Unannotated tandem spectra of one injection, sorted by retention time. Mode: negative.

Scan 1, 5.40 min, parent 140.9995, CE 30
103.749:100.00
127.027:91.02

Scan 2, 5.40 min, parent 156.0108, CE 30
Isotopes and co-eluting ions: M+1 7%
156.011:100.00
92.049:46.31
78.972:3.06
79.980:1.93

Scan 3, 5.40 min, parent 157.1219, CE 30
157.122:100.00
113.925:50.24
98.937:13.13
75.007:3.88
113.096:3.63
93.052:3.43
89.023:2.29
96.975:2.28
151.115:2.22
155.192:2.16

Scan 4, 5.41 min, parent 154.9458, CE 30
154.946:100.00
72.991:2.55
151.851:1.19

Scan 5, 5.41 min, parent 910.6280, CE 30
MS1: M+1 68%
910.627:100.00
96.959:8.95
713.514:6.06
577.277:6.06
672.601:5.47
141.063:4.88

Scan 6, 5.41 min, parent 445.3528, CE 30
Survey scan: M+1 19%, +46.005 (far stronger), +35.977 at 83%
445.352:100.00
331.266:20.32
313.256:8.56
415.307:3.34
191.056:3.25
295.245:1.75
427.341:1.30
435.825:0.84

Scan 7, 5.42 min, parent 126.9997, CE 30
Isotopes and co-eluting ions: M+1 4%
88.616:100.00
91.104:90.57
78.870:89.32

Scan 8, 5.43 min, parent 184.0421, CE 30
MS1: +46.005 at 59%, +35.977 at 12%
184.042:100.00
166.032:12.47
76.968:5.35
94.979:2.48
134.881:1.23
150.044:1.19

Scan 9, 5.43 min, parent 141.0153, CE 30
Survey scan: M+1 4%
80.046:100.00
71.036:98.68
126.828:97.90
79.901:90.53
119.076:90.09
117.966:89.70
103.906:87.94
72.905:83.30
83.948:81.88
96.055:79.39

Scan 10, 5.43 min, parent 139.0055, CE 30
96.959:100.00
139.005:32.91

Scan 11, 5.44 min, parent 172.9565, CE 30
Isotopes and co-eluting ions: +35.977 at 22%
154.946:100.00
172.956:19.52

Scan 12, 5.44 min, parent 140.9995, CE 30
90.035:100.00
90.891:92.12
100.085:91.72
133.117:91.01
72.977:87.53
76.062:86.26
99.111:84.44
103.114:83.08
87.100:81.26
100.015:79.60

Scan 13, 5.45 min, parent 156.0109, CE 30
156.011:100.00
92.049:44.68
79.980:3.40
78.972:1.90

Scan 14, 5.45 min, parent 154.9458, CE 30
154.946:100.00
72.992:2.11
144.629:1.44
88.774:1.18

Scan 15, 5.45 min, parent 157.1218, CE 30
157.122:100.00
113.925:57.57
98.938:14.40
75.007:8.49
93.053:4.62
113.095:2.80

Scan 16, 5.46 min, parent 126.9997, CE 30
83.948:100.00
77.257:98.87
88.372:98.17
76.295:91.82

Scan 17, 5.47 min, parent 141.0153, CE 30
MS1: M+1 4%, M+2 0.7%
86.962:100.00
79.951:96.88
80.114:91.89
100.052:91.26
91.020:88.38
123.133:87.79
105.947:85.89
97.981:83.84
109.899:83.69
132.944:82.91

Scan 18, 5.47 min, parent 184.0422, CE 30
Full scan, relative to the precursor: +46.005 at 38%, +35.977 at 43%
184.042:100.00
166.031:10.00
76.968:6.12
94.979:2.62
159.849:1.71
176.209:1.63

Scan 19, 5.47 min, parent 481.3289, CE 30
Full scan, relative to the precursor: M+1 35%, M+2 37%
197.953:100.00
83.049:65.97
304.207:35.23
191.029:29.54
396.125:28.12

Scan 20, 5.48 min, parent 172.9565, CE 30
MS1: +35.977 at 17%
154.946:100.00
172.956:19.53

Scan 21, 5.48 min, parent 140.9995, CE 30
107.985:100.00
121.177:88.18

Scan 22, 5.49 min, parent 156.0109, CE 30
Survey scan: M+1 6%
156.011:100.00
92.049:48.56
79.980:2.83
78.972:2.02

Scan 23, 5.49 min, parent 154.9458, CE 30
154.946:100.00
72.991:2.07
90.970:0.93

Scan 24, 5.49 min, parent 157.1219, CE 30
157.122:100.00
113.925:52.00
98.937:15.19
75.007:8.34
93.052:5.07
113.095:3.52
114.933:3.32
89.023:2.77
96.975:2.75

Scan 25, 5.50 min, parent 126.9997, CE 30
112.407:100.00
112.365:84.27

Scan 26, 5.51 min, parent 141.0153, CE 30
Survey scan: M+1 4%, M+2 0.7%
81.622:100.00
88.270:99.41
89.294:92.72
85.577:91.41
81.075:88.82
96.058:85.50

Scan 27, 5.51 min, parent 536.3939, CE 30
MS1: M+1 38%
109.065:100.00
329.113:94.19
199.073:93.26
270.147:89.55

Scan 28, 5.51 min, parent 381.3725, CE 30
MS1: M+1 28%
381.372:100.00
95.340:1.29

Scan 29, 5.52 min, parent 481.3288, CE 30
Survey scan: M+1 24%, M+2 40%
391.234:100.00
381.372:88.72
468.231:62.40
158.829:59.57

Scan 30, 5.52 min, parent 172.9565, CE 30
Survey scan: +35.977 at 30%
154.946:100.00
172.956:19.71

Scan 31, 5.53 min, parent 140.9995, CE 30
73.955:100.00
82.687:74.61
80.422:64.36
72.646:61.38

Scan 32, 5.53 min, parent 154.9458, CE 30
154.946:100.00
72.992:4.40
71.292:1.13
96.486:1.08
85.547:1.08
96.552:1.03
114.828:1.03

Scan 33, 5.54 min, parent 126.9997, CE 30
71.017:100.00
86.770:99.53

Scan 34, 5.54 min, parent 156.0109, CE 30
156.011:100.00
92.049:45.63
79.980:3.56

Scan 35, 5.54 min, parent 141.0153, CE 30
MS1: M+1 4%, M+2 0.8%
99.498:100.00
74.766:97.36
114.488:91.21

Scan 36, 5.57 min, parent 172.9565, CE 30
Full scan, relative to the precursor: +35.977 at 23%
154.946:100.00
172.957:20.47

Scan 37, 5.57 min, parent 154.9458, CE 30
154.946:100.00
72.992:3.49
152.815:0.76

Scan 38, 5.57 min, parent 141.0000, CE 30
120.776:100.00

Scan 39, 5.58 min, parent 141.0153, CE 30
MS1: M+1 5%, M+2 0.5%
141.019:100.00
73.487:82.32
78.847:69.38
103.030:68.12
130.443:67.24
136.020:67.19

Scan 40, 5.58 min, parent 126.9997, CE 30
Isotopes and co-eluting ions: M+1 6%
81.008:100.00
94.949:96.32
82.088:87.22
83.053:78.93
101.140:74.31
96.915:73.24
114.113:72.37
101.895:70.77
84.107:69.77

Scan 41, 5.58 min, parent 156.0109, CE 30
156.011:100.00
92.049:47.22
79.980:4.70
78.972:3.34

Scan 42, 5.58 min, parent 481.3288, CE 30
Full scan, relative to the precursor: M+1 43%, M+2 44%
391.233:100.00
251.828:88.04
442.163:86.91
408.858:82.76
117.051:75.00
401.487:71.39

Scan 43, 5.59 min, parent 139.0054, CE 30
96.959:100.00
139.005:29.59

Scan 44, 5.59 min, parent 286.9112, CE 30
232.924:100.00
214.914:4.58
154.946:4.17

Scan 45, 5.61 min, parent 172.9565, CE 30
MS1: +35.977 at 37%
154.946:100.00
172.956:19.96

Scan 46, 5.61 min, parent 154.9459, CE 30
154.946:100.00
72.992:2.14
96.799:1.01
147.826:0.88

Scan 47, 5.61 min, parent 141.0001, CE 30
80.003:100.00
126.974:95.02
95.054:94.97
73.023:92.29
93.022:80.57
70.992:79.74
119.121:78.81
106.040:72.90

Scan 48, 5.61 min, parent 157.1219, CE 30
157.122:100.00
113.925:51.27
98.938:13.64
93.052:5.43
75.007:4.00
96.975:3.38
89.023:2.76

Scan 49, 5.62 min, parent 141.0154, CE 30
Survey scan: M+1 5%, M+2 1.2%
82.431:100.00
89.511:94.24

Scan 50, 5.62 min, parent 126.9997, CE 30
71.567:100.00
88.628:99.43

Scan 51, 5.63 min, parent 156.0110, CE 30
156.011:100.00
92.049:45.70
78.972:3.54
79.980:3.22

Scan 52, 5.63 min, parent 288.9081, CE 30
232.924:100.00
234.919:90.38
252.930:8.85
214.913:8.34
203.039:6.87

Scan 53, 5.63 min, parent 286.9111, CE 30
232.924:100.00
214.913:6.95

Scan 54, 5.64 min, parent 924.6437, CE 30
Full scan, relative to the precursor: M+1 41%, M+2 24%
924.643:100.00
96.959:11.54
304.214:2.33
231.153:1.52
563.867:1.44
339.836:1.38
528.060:1.29
241.247:1.23
344.863:1.22
76.017:1.20

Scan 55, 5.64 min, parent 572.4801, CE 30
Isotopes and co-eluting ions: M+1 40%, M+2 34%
203.059:100.00
115.856:94.73
120.846:86.77
91.040:86.38

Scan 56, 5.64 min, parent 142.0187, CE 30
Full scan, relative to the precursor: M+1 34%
139.658:100.00
72.028:96.65
79.728:90.25

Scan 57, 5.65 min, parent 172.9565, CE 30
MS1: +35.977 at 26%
154.946:100.00
172.956:19.53

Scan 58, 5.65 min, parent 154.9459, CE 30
154.946:100.00
72.991:2.19
81.929:1.16
88.941:0.86

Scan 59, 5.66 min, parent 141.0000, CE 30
104.957:100.00
105.861:92.77
95.008:79.93
95.075:79.74
112.000:78.03
80.948:76.51

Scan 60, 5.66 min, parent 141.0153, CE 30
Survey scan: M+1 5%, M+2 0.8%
112.159:100.00
128.862:89.65

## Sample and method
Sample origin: Homo sapiens
Acquired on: Thermo Q Exactive Plus Orbitrap
Sample: method: CSH, negative mode; time: time point 15; material: jejunum lumen supernatant; factor: Time point 15
Title: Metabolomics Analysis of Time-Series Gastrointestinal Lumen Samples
